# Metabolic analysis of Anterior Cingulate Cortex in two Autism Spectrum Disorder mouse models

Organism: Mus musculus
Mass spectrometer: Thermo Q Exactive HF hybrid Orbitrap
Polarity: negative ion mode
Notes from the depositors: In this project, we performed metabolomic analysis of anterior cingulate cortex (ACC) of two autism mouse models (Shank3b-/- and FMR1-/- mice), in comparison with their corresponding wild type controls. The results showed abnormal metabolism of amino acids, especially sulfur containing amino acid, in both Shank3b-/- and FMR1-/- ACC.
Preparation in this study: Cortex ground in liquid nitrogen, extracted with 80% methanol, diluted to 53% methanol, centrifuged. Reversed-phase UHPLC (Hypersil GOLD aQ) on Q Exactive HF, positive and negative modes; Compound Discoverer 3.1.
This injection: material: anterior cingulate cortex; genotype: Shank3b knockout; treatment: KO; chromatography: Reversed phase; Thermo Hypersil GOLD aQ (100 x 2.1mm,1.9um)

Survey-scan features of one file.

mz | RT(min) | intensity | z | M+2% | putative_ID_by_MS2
174.0410 | 1.16 | 3.7e8 | 1 | 1 |
194.9472 | 1.16 | 3.8e7 | - | - |
176.9364 | 1.16 | 2.5e7 | - | - |
130.0514 | 1.16 | 1.7e7 | 1 | 9 |
229.0126 | 1.16 | 9.1e6 | 1 | - | C5H10O8P-
292.9244 | 1.16 | 6.3e6 | - | - |
168.9913 | 1.16 | 5.7e6 | - | - |
114.0201 | 1.16 | 5.7e6 | 1 | - |
237.9895 | 1.16 | 4.3e6 | - | - |
156.0309 | 1.16 | 3.4e6 | - | - | C6H6NO4-
447.8195 | 1.16 | 3.4e6 | - | - |
289.1163 | 1.16 | 2.9e6 | - | - |
158.9258 | 1.16 | 2.9e6 | - | - |
266.9684 | 1.16 | 2.8e6 | - | - |
599.0989 | 1.16 | 2.3e6 | 1 | - |
286.9255 | 1.16 | 2.2e6 | - | - |
326.9899 | 1.16 | 2.2e6 | - | - |
357.0005 | 1.16 | 2.1e6 | - | - |
300.0499 | 1.16 | 1.9e6 | - | - |
371.0717 | 1.16 | 1.9e6 | - | - |
300.9412 | 1.16 | 1.3e6 | - | - |
216.9291 | 1.17 | 1.1e7 | - | - |
140.0124 | 1.17 | 1.1e7 | - | - |
314.9065 | 1.17 | 9.9e6 | - | - |
425.0822 | 1.17 | 8.4e6 | 1 | 8 |
294.0006 | 1.17 | 6.3e6 | - | - |
565.0495 | 1.17 | 4.4e6 | 1 | - | Uridine diphosphate glucose, C15H24N2O17P2 [M-H]-
336.8885 | 1.17 | 4.3e6 | - | - |
251.9899 | 1.17 | 4.3e6 | - | - |
330.8805 | 1.17 | 3.9e6 | - | - |
232.9031 | 1.17 | 3.8e6 | - | - |
412.8838 | 1.17 | 3.6e6 | - | - |
244.0235 | 1.17 | 3.4e6 | - | - |
198.9185 | 1.17 | 3.2e6 | - | - |
434.8657 | 1.17 | 3.0e6 | - | - |
329.0614 | 1.17 | 2.7e6 | - | - |
280.0367 | 1.17 | 2.6e6 | - | - | C5H16NO8P2-
259.9713 | 1.17 | 2.5e6 | - | - |
475.9910 | 1.17 | 2.5e6 | - | - |
357.9487 | 1.17 | 2.0e6 | - | - |
